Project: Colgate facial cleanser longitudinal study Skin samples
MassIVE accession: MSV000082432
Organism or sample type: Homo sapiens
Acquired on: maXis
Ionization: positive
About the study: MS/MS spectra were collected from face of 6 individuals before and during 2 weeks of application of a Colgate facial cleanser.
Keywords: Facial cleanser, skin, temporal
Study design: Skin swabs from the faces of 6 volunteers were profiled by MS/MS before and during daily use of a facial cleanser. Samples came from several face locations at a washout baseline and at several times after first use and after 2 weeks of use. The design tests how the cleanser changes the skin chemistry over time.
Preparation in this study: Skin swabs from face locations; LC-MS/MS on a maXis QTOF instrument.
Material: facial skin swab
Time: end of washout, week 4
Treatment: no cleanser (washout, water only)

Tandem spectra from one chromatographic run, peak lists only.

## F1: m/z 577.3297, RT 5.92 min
109.0656 0.17
187.1101 0.17
207.1114 0.22
274.1501 0.18
275.1287 0.56
276.1226 0.18
283.1564 0.21
575.2985 0.25
575.3928 0.31
577.3325 1.00

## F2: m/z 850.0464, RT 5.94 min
287.1920 0.10
317.1326 0.10
493.3209 0.09
552.2739 0.11
563.9734 0.11
655.9701 0.08
675.9851 0.25
808.0011 1.00
808.9974 0.28
850.0430 0.56

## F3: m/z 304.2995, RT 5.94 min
100.9892 0.13
123.1196 0.11
168.1358 0.12
189.1224 0.13
205.1921 0.13
217.1551 0.12
248.0948 0.16
264.1116 0.07
279.2404 0.13
304.3033 1.00

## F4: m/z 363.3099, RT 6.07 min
97.0969 0.11
133.0903 0.24
173.0958 0.13
177.1125 0.19
195.1222 0.71
207.1771 0.11
257.2506 0.21
347.1742 0.11
361.2025 0.15
363.3125 1.00

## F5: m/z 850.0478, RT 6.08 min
184.0721 0.08
255.2273 0.19
385.2914 0.09
386.2964 0.08
543.9619 0.09
655.9791 0.12
675.9764 0.07
807.9971 1.00
809.0048 0.25
850.0471 0.51

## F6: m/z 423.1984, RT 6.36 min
135.1083 0.09
136.0797 0.08
141.1626 0.08
214.1715 0.09
217.1240 0.09
259.2094 0.11
317.1807 0.09
385.2323 0.08
421.2986 0.10
423.1986 1.00

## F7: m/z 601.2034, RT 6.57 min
233.0768 0.08
283.2633 0.04
285.2404 0.05
299.2546 0.03
303.2487 0.04
381.0920 0.10
479.1691 0.09
598.4240 0.02
599.3581 0.04
601.2031 1.00

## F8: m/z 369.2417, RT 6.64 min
122.1030 0.05
129.0932 0.04
143.0865 0.04
215.0791 0.06
239.1102 0.06
293.2058 0.04
326.1519 0.05
367.2091 0.07
367.2759 0.24
369.2404 1.00

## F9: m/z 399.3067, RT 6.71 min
129.0961 0.01
135.1198 0.01
157.0890 0.01
209.0856 0.01
225.1790 0.01
309.2799 0.10
310.2800 0.02
397.3132 0.01
397.4030 0.01
399.3072 1.00

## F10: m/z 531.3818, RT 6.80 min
159.1137 0.04
187.1467 0.03
331.2259 0.03
413.2735 0.03
431.2718 0.03
451.3190 0.04
469.3335 0.04
470.3403 0.03
529.3542 0.14
531.3834 1.00

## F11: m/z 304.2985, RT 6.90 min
97.0981 0.04
187.1350 0.04
189.1274 0.04
239.1988 0.04
248.2094 0.04
253.2214 0.05
263.1932 0.06
269.2487 0.10
286.1864 0.04
304.2987 1.00

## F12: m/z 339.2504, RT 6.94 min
84.0731 0.10
97.1018 0.09
123.0798 0.11
247.2067 0.11
277.2140 0.09
291.2059 0.13
295.2271 0.08
322.3169 0.08
337.1068 1.00
337.2737 0.23

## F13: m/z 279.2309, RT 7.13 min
123.0848 0.30
135.1195 0.28
149.0291 0.27
149.1003 0.45
168.9830 0.34
195.1375 0.36
243.2090 1.00
247.0268 0.29
261.2279 0.57
277.2230 0.37

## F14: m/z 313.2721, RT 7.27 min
95.0876 0.10
135.0502 0.19
136.0536 0.15
149.0626 0.27
161.0988 0.58
162.1006 0.12
279.2315 0.36
280.2319 0.13
311.1087 0.11
311.1669 1.00

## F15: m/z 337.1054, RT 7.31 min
95.0847 0.06
123.0732 0.05
167.1071 0.05
195.0877 0.05
205.1669 0.05
277.1069 0.05
335.1877 0.05
335.2090 0.05
335.2599 0.08
337.1046 1.00

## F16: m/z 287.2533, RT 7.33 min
95.0829 0.30
97.1042 0.39
111.1121 0.35
123.1136 0.40
125.1343 0.49
137.1308 0.45
207.2089 0.75
225.2228 1.00
226.2199 0.35
244.2270 0.83

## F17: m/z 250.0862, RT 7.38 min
105.0320 0.08
176.0608 0.05
177.0736 0.10
182.1023 0.04
203.0801 0.10
204.0834 0.30
205.0881 0.05
232.0771 1.00
233.0791 0.17
250.0884 0.58

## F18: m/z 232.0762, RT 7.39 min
95.0981 0.14
105.0302 0.10
149.1286 0.17
161.1365 0.12
175.1446 0.25
176.0516 0.10
177.0650 0.12
204.0734 0.21
230.1379 0.10
232.0734 1.00

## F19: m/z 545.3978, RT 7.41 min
121.1001 0.15
191.1408 0.12
249.1895 0.13
269.1384 0.13
335.2806 0.11
339.2164 0.11
485.3594 0.12
525.5016 0.10
543.3690 0.12
545.4057 1.00

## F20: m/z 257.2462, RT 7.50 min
97.1012 0.78
101.0614 0.89
109.1028 0.72
111.1136 0.68
149.1316 0.63
167.1430 0.76
219.2037 0.92
220.0996 0.90
221.2211 1.00
223.2042 0.63

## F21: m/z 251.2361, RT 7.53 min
93.0723 0.16
99.0786 0.08
109.0989 0.07
121.1015 0.07
137.1349 0.11
139.1108 0.12
141.1304 0.10
232.0770 0.06
233.2221 0.30
251.2330 1.00

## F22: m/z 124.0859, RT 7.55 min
122.1383 0.02
124.0859 1.00

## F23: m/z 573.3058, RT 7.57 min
265.1042 0.01
266.1170 0.01
405.3000 0.01
453.3520 0.04
469.3393 0.01
493.3473 0.03
493.4138 0.01
571.3635 0.02
571.4078 0.02
573.3049 1.00

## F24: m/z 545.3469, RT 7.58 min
123.0392 0.41
187.1577 0.23
209.0598 0.17
233.1121 0.16
245.1335 0.16
289.1789 0.26
311.1253 0.15
542.3834 0.28
543.4097 0.31
545.3514 1.00

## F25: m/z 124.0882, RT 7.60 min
123.0979 0.18
123.1217 0.20
123.9580 0.25
124.0340 0.23
124.0491 0.18
124.0998 1.00

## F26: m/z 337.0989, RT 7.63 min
161.1438 0.10
177.1396 0.09
201.0176 0.09
253.1022 0.09
292.2433 0.09
318.2569 0.09
321.2726 0.08
331.2650 0.08
335.1929 0.20
335.2581 1.00

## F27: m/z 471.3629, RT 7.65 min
137.0970 0.04
181.1172 0.04
204.0901 0.04
261.2213 0.04
455.3757 0.04
468.4289 0.04
469.2804 0.04
469.3299 0.09
469.3664 0.05
471.3691 1.00

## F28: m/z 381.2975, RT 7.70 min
99.0740 0.09
101.0572 0.08
109.0707 0.12
123.1200 0.08
141.0903 0.19
195.1165 0.08
335.2627 0.07
379.1784 0.10
379.2749 0.24
381.2990 1.00

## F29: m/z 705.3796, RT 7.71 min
230.1396 0.01
405.2941 0.01
491.3278 0.01
585.4311 0.09
586.4409 0.04
625.4937 0.02
701.4968 0.01
702.4824 0.02
703.4799 0.04
705.3826 1.00

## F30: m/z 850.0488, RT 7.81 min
299.9287 0.05
431.9496 0.04
543.9637 0.10
563.9681 0.09
655.9791 0.05
675.9883 0.10
808.0052 1.00
809.0063 0.24
848.5391 0.05
850.0497 0.33

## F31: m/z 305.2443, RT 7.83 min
95.0847 0.15
107.0717 0.12
163.1459 0.07
183.1750 0.13
245.1072 0.12
245.2284 0.07
261.2154 0.08
269.1596 0.09
286.2240 0.11
305.2424 1.00

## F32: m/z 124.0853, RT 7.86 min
123.0790 0.08
123.9646 0.18
124.0352 0.12
124.0862 1.00

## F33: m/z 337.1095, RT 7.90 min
97.0999 0.06
98.1083 0.07
149.1055 0.06
179.1799 0.05
249.1269 0.05
259.2445 0.06
265.2638 0.06
335.1969 0.06
335.2579 0.08
337.1138 1.00

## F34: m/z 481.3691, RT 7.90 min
109.0995 0.06
121.1127 0.05
175.1388 0.07
221.1056 0.05
225.1065 0.07
255.1498 0.07
280.2653 0.05
463.3577 0.06
479.3626 0.10
481.3700 1.00

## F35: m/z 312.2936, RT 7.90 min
97.0652 0.10
97.1052 0.21
101.0637 0.09
109.0966 0.09
195.1747 0.10
235.2476 0.16
253.2575 0.27
271.2673 1.00
272.2642 0.22
310.3115 0.18

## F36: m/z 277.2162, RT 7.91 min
148.9731 0.13
155.0890 0.05
217.1879 0.18
219.1296 0.12
261.1908 0.11
277.2183 1.00

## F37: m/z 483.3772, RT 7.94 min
132.1019 0.08
189.0919 0.07
191.1798 0.08
221.2319 0.07
237.2480 0.08
463.3870 0.07
481.2473 0.11
481.2904 0.08
481.3711 1.00
483.3839 0.80

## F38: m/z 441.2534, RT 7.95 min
97.0582 0.03
151.1017 0.03
155.1039 0.03
177.0641 0.03
225.0925 0.02
250.1772 0.03
351.3001 0.02
423.3354 0.03
439.3406 0.04
441.2472 1.00

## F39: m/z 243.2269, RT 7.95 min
97.0567 0.32
117.0863 0.40
122.1061 0.38
129.1264 0.40
162.8993 0.32
181.1504 0.26
189.9824 0.32
201.0410 0.40
215.1896 1.00
223.7482 0.28

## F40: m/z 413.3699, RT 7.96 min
141.0899 0.27
147.1150 0.26
149.1226 0.22
159.1126 0.22
173.1234 0.30
237.2166 0.21
395.3549 1.00
396.3640 0.26
396.4032 0.25
411.2954 0.19

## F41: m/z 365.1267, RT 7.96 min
153.0408 0.68
183.1017 0.65
237.1469 0.70
248.1273 0.83
254.1984 0.69
297.0573 0.73
310.2252 0.78
363.1593 0.90
363.2047 0.79
363.2745 1.00

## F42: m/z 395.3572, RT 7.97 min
95.0484 0.26
123.0792 0.42
141.0813 1.00
159.1051 0.33
159.1258 0.27
187.1516 0.29
255.1904 0.41
257.2397 0.41
393.2719 0.34
393.2985 0.82

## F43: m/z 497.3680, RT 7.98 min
203.1878 0.14
311.2592 0.13
381.2886 0.49
382.2958 0.20
399.2122 0.15
439.3304 0.14
480.4534 0.16
481.4647 0.13
495.3355 0.17
497.3714 1.00

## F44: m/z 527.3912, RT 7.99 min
175.1324 0.41
175.1537 0.34
187.1455 1.00
199.1540 0.33
269.2133 0.63
407.3273 0.30
467.3385 0.75
467.3747 0.85
468.3251 0.51
468.3821 0.30

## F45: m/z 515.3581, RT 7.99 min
97.1012 0.52
169.1141 0.45
169.2026 0.43
187.1660 0.81
191.1858 0.62
198.1089 0.44
229.1917 0.43
271.1310 0.51
513.3206 0.63
513.3710 1.00

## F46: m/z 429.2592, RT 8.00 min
171.0943 0.30
197.1602 0.37
229.1753 0.34
233.1689 0.32
331.3026 0.26
367.1337 0.31
411.3242 0.27
411.3550 0.46
427.2993 0.81
427.3624 1.00

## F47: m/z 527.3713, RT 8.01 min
109.0718 0.58
201.1765 0.70
235.1263 0.56
270.2076 0.65
407.3370 0.58
449.3600 0.67
467.3079 0.57
467.3633 1.00
468.3686 0.61
525.3056 0.96

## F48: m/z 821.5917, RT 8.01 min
271.1018 0.05
365.1483 0.04
509.2803 0.05
547.3499 0.05
804.5082 0.04
818.5433 0.06
818.6157 0.05
819.5414 0.10
819.5740 0.10
821.5928 1.00

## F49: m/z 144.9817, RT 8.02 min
103.9554 0.10
121.9476 0.22
121.9677 1.00
122.9753 0.12
123.9724 0.03
131.9654 0.04

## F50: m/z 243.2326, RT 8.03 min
101.0566 0.46
109.0625 0.36
133.0853 0.55
191.1986 0.45
207.1380 0.45
209.2094 0.75
211.2203 0.39
215.1813 0.62
215.2134 1.00
233.2100 0.56

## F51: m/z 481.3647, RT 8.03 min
207.1560 0.23
223.1122 0.51
223.1389 0.51
224.1287 0.24
239.1195 0.21
463.4139 0.37
465.6918 0.26
479.3007 0.37
479.3418 1.00
479.4220 0.32

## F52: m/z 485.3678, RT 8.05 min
209.1152 0.07
243.2244 0.34
243.2601 0.09
244.2338 0.07
482.3628 0.08
482.4177 0.06
483.2346 0.09
483.3380 0.06
483.4021 0.09
485.3682 1.00

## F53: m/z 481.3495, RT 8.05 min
223.1198 0.14
321.2276 0.12
463.3880 0.14
464.3788 0.21
479.2071 0.17
479.2452 0.17
479.3121 0.20
479.3397 0.21
479.3778 0.17
481.3435 1.00

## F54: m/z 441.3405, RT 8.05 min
135.1208 0.92
159.1008 0.66
167.9974 0.64
169.1140 0.89
192.1787 0.76
229.1491 0.92
255.1984 0.81
421.3058 0.72
425.3242 0.66
439.2289 1.00

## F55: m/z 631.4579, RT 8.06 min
115.0350 0.58
145.0842 0.59
166.1059 0.61
199.1219 0.56
229.2054 0.56
297.1548 0.58
449.3013 0.57
629.2848 0.83
629.3837 0.58
629.4702 1.00

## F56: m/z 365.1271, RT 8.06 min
149.0195 0.29
197.1428 0.30
305.1714 0.43
326.0314 0.28
334.3260 0.34
347.2245 0.25
353.8471 0.34
363.1999 0.47
363.2271 0.43
363.2678 1.00

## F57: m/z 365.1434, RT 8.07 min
85.0564 0.59
107.0742 0.59
147.1220 0.57
243.2058 1.00
245.2123 0.60
247.1198 0.95
265.1531 0.51
347.2547 0.71
363.2434 0.71
363.2904 0.76

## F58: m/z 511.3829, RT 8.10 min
121.0998 0.54
185.1194 0.72
189.1537 0.67
189.1730 0.94
191.1822 0.58
201.1774 1.00
203.1723 0.71
263.2152 0.78
451.3422 0.82
451.3864 0.87

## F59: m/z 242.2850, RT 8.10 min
125.0767 0.26
135.0894 0.23
183.1160 0.18
195.0965 0.11
226.1925 0.08
242.2859 1.00

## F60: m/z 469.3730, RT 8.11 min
149.0927 0.07
175.1434 0.07
193.1240 0.16
194.1292 0.06
391.3281 0.08
392.3388 0.07
451.3615 0.11
467.2766 1.00
467.3670 0.16
469.3727 0.24

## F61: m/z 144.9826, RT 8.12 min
103.9538 0.10
121.9631 1.00
122.1544 0.02
122.9646 0.12
123.9568 0.02
131.9595 0.11

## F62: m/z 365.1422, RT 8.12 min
100.0743 0.22
162.0492 0.23
191.1040 0.37
199.1678 0.25
237.1065 0.30
303.1464 0.22
305.1170 0.22
305.1709 0.22
363.1768 0.22
363.2785 1.00

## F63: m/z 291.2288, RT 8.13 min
96.9195 0.25
149.0678 0.52
165.0918 1.00
205.0838 0.69
249.1778 0.55
259.8611 0.15
289.1537 0.70

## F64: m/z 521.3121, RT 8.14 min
117.0882 0.03
136.1021 0.03
159.0698 0.04
193.1287 0.03
195.1720 0.03
257.2453 0.03
317.1976 0.03
441.3537 1.00
442.3617 0.25
519.3870 0.12

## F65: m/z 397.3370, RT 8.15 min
91.0595 0.11
125.0929 0.17
143.1075 0.31
219.2109 0.18
237.2254 0.33
255.2521 0.10
361.3248 0.19
379.3268 1.00
380.3235 0.29
395.3257 0.19

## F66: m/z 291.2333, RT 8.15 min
137.0560 0.16
149.0597 0.17
163.1182 0.14
177.1288 0.13
183.1093 0.25
187.1057 0.24
219.1333 0.16
255.1316 0.14
273.1862 0.14
291.2307 1.00

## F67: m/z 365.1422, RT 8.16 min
91.0536 0.18
93.0603 0.18
101.0624 0.15
123.0280 0.15
191.1801 0.17
193.0976 0.16
248.0282 0.15
334.2900 0.21
363.1961 0.16
365.1435 1.00

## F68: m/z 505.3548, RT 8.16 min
107.0887 0.10
111.0489 0.06
113.1314 0.06
121.1054 0.06
165.1191 0.05
175.1467 0.08
262.1778 0.05
503.2895 0.07
503.3687 0.09
505.3606 1.00

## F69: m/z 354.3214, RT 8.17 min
131.0888 0.40
167.1145 0.39
171.1044 0.40
183.1086 0.36
230.1309 0.39
313.2987 0.36
320.3304 0.41
331.3051 1.00
332.3138 0.67
352.1833 0.42

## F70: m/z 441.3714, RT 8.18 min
117.0900 0.44
136.0837 0.54
147.1224 0.51
175.1499 0.53
181.0882 0.51
189.1652 0.61
233.1967 0.55
313.2593 0.79
423.3671 0.50
439.3523 1.00

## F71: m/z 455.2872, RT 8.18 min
121.0669 0.68
153.0953 0.70
211.0992 0.55
239.1362 0.70
267.2387 0.59
295.2001 0.75
299.1692 0.54
407.1848 0.55
453.3346 0.59
453.3938 1.00

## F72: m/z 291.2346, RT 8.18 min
166.0905 0.14
171.0172 0.05
251.1467 0.11
272.2535 0.18
273.0987 0.11
291.2324 1.00

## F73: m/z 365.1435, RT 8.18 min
123.0668 0.14
149.0300 0.14
192.0733 0.11
243.0944 0.15
317.2642 0.10
335.3293 0.10
363.1394 0.14
363.2166 0.16
363.2718 0.20
365.1429 1.00

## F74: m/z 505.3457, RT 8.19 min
97.1040 0.43
226.2199 0.43
238.2417 0.47
249.1067 0.43
268.2281 0.61
280.2677 0.52
311.3047 0.52
450.2488 0.42
503.3022 0.75
503.3738 1.00

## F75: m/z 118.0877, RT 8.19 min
103.5903 0.05
118.0864 1.00

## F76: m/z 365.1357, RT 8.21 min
87.0422 0.08
113.0608 0.12
247.2480 0.12
293.2419 0.08
307.1468 0.08
349.1744 0.08
349.2105 0.09
363.1613 0.14
363.3050 0.09
365.1391 1.00

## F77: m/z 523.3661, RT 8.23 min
95.0812 0.12
151.1135 0.15
211.1378 0.13
223.1281 0.12
227.2297 0.13
249.1904 0.17
261.1030 0.11
333.1648 0.14
521.3731 0.43
523.3588 1.00

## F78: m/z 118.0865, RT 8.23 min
118.0849 1.00
118.5793 0.05

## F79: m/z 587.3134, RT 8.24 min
115.0733 0.02
175.1298 0.02
181.0851 0.01
271.1632 0.01
467.3674 0.03
483.3643 0.02
507.3530 0.02
507.4247 0.03
585.4099 0.02
587.3167 1.00

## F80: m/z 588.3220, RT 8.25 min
189.1695 0.07
195.0578 0.07
239.0901 0.07
249.1150 0.09
271.1735 0.08
283.1734 0.11
467.3624 0.20
483.3740 0.09
507.4265 0.24
588.3246 1.00

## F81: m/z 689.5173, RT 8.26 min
115.0877 0.45
342.0764 0.39
355.1732 0.36
403.3082 0.38
431.3351 0.35
443.3311 0.35
533.3705 0.44
545.3577 0.39
687.4473 1.00
687.5088 0.75

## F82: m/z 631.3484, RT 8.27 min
223.0697 0.57
281.2592 0.47
355.0765 0.65
357.0764 0.57
371.1139 0.69
372.1142 0.91
429.1157 0.48
511.4099 1.00
615.4199 0.48
629.4775 0.95

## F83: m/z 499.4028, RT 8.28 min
172.1403 0.53
177.1697 0.55
193.1195 0.59
199.0895 0.41
207.1391 0.41
222.1506 0.49
295.2363 0.74
406.3032 0.41
497.3451 0.54
497.3810 1.00

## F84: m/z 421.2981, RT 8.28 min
99.0849 0.10
149.0603 0.96
159.1128 0.10
175.1451 0.09
177.1620 0.08
203.0427 0.09
255.2293 1.00
256.2350 0.38
265.1373 0.09
419.3143 0.11

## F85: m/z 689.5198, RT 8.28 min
117.0917 0.10
131.0896 0.05
133.0882 0.05
341.2542 0.05
381.3093 0.05
439.3348 0.06
534.4224 0.05
687.4462 0.16
687.4803 0.11
689.5146 1.00

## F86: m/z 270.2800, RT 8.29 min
84.0820 0.06
95.0866 0.05
108.0877 0.05
111.0847 0.04
122.1069 0.05
141.1313 0.05
211.2095 0.05
229.2088 0.04
247.2289 0.04
270.2811 1.00

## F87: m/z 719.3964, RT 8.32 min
101.0710 0.51
167.0993 0.41
171.1113 0.40
396.2337 0.39
599.4246 0.97
599.5350 0.39
599.5713 0.48
600.4112 1.00
717.4501 0.57
717.5372 0.38

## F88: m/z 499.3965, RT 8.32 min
125.0967 0.82
167.1123 0.79
183.0982 1.00
243.0216 0.84
296.3162 0.80
313.2814 0.68
496.3892 0.69
497.3096 1.00
497.3662 0.77
497.4189 0.90

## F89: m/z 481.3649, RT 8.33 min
103.0782 0.81
137.0395 0.51
151.1158 0.58
192.1300 0.52
226.2263 0.65
269.2496 0.53
377.2282 0.59
479.3176 0.71
479.3472 1.00
479.3942 0.71

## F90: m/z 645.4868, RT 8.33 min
97.0280 0.74
175.1416 0.85
261.1556 0.74
291.2017 0.86
347.2132 0.92
388.2617 0.76
568.4608 0.82
642.4666 0.85
643.3698 0.86
643.4689 1.00

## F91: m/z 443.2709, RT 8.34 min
95.0961 0.03
107.1038 0.03
165.1198 0.03
180.0649 0.04
202.1339 0.03
203.1343 0.04
203.1773 0.03
209.1603 0.04
218.1900 0.04
443.2643 1.00

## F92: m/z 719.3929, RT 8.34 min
177.0976 0.01
239.0816 0.02
253.1292 0.01
281.2372 0.01
599.4391 0.08
600.4423 0.06
618.4539 0.02
717.4839 0.04
717.5241 0.02
719.3925 1.00

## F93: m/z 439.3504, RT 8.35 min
79.0605 0.08
123.0372 0.11
199.0417 0.08
217.1522 0.10
255.2189 0.09
286.1338 0.09
287.2199 0.19
421.3484 0.13
422.3736 0.10
439.3474 1.00

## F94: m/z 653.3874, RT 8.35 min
399.2409 0.06
573.3444 0.37
573.4558 1.00
574.3195 0.08
574.3571 0.07
574.4192 0.15
574.4753 0.27
575.4593 0.14
575.5314 0.08
651.4827 0.13

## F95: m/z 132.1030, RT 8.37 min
86.0956 0.10
87.0972 0.06
121.9633 0.10
132.0991 1.00

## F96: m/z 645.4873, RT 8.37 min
99.0449 0.07
233.0745 0.07
242.2937 0.09
317.1729 0.08
319.1833 0.09
337.2415 0.07
347.2218 0.07
568.4847 0.07
643.4689 0.22
645.4886 1.00

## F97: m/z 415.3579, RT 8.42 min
103.0750 0.14
135.1114 0.11
136.1180 0.10
139.1512 0.13
172.1255 0.12
173.1283 0.10
175.1151 0.13
253.2027 0.11
309.2528 0.11
415.3605 1.00

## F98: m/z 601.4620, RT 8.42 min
135.0769 0.37
273.1808 1.00
274.1656 0.72
311.2287 0.44
346.2359 0.37
582.4815 0.59
583.4079 0.55
584.4263 0.38
584.4437 0.44
599.3817 0.46

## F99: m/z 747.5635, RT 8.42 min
133.0648 0.42
165.0603 0.48
241.1898 0.48
325.1184 0.42
357.2643 0.41
469.3105 0.51
489.3324 0.58
744.5156 0.44
745.5182 0.82
745.5620 1.00

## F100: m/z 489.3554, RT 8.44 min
135.1275 0.05
233.1119 0.50
233.1499 0.06
234.1144 0.07
235.1291 0.08
235.1602 0.04
255.2111 0.04
443.3504 0.04
487.3662 0.07
489.3494 1.00

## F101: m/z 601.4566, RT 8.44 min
245.1548 0.09
245.1962 0.06
273.1893 1.00
274.1880 0.15
311.2601 0.29
347.2237 0.16
583.4404 0.43
584.4451 0.30
599.4537 0.08
601.4637 0.86

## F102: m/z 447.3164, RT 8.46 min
149.0649 0.97
150.0712 0.35
163.0715 0.11
211.0963 0.16
219.2061 0.14
267.1173 0.10
281.2366 0.88
281.2667 1.00
282.3010 0.13
445.3816 0.20

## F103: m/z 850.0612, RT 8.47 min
457.2953 1.00
458.2969 0.41
563.9555 0.13
655.9791 0.12
675.9767 0.17
731.5464 0.12
749.5424 0.17
808.0067 0.89
809.0332 0.12
850.0628 0.23

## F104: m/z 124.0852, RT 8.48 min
123.0800 0.03
123.9398 0.02
123.9669 0.03
123.9827 0.02
124.0213 0.03
124.0577 0.14
124.0863 1.00

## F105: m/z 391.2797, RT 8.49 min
113.1530 0.23
125.1008 0.14
125.1559 0.12
149.0213 1.00
167.0372 0.29
173.1097 0.12
279.2112 0.13
355.1986 0.16
373.2010 0.25
389.4214 0.20

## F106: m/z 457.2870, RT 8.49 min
109.0587 0.01
139.0861 0.02
183.1289 0.02
255.2628 0.01
272.2567 0.01
381.1839 0.01
395.3697 0.01
441.4156 0.01
455.3924 0.02
457.2867 1.00

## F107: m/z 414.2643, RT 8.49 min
109.0956 0.19
145.0951 0.18
159.1152 0.37
159.1375 0.17
163.1111 0.19
199.1473 0.22
215.1769 0.22
227.1789 0.17
395.3655 1.00
396.3617 0.33

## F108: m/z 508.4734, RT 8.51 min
228.2260 0.24
263.2379 0.23
270.2413 0.42
280.2624 0.46
281.2668 0.42
284.3034 0.20
298.2715 0.25
490.4692 0.29
491.4672 0.22
508.4771 1.00

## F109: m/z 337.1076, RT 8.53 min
81.0660 0.07
109.1009 0.10
123.0829 0.09
141.1271 0.06
209.0705 0.07
303.3146 0.06
321.3004 0.09
321.3341 0.10
335.1843 0.05
337.1083 1.00

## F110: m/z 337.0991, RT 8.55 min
93.0529 0.16
111.1100 0.13
157.0915 0.15
163.1392 0.13
219.2032 0.15
237.1095 0.16
304.2892 0.12
335.1532 0.25
335.1846 0.13
337.0947 1.00

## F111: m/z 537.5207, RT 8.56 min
227.2397 0.12
281.2624 0.09
281.2975 0.26
282.2255 0.14
282.2823 1.00
283.2755 0.18
285.2697 0.10
299.2982 0.23
300.3020 0.19
535.3836 0.11

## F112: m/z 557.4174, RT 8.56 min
111.1186 0.97
177.1355 0.93
230.1661 0.83
263.1475 0.84
349.2744 0.87
520.4792 0.84
523.3870 1.00
524.3085 0.85
537.4046 0.84
555.4698 0.92

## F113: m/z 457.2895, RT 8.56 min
175.1133 0.06
179.1019 0.05
211.1409 0.06
351.3136 0.06
371.1749 0.05
419.2326 0.06
442.3911 0.06
455.2594 0.06
455.3749 0.06
457.2914 1.00

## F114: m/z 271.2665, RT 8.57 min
103.0472 0.10
129.0978 0.12
165.1703 0.11
169.0813 0.10
205.1843 0.09
225.2389 0.12
235.1737 0.12
243.2290 0.76
244.2119 0.12
271.2644 1.00

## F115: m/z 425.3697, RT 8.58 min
105.0689 0.45
132.1053 0.28
147.1080 0.27
173.9710 0.50
181.0742 0.33
203.1215 0.28
203.1727 0.30
265.2611 0.26
407.3642 1.00
423.1968 0.35

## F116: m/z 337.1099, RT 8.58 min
111.0792 0.15
123.1099 0.14
149.1318 0.09
171.0135 0.15
179.1075 0.11
221.1325 0.09
249.2447 0.11
290.2211 0.11
335.2079 0.13
337.1081 1.00

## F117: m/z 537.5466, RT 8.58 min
85.1044 0.04
124.0887 0.04
251.1491 0.04
281.2946 0.13
282.2762 1.00
283.2805 0.11
299.2973 0.18
300.3065 0.09
534.4065 0.04
535.3884 0.17

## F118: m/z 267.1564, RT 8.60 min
123.1087 0.19
169.0592 0.86
208.1289 1.00
209.1215 0.61
221.1664 0.74
225.1434 0.75
230.1398 0.33
249.1376 0.58
251.2155 0.67
265.1198 0.29
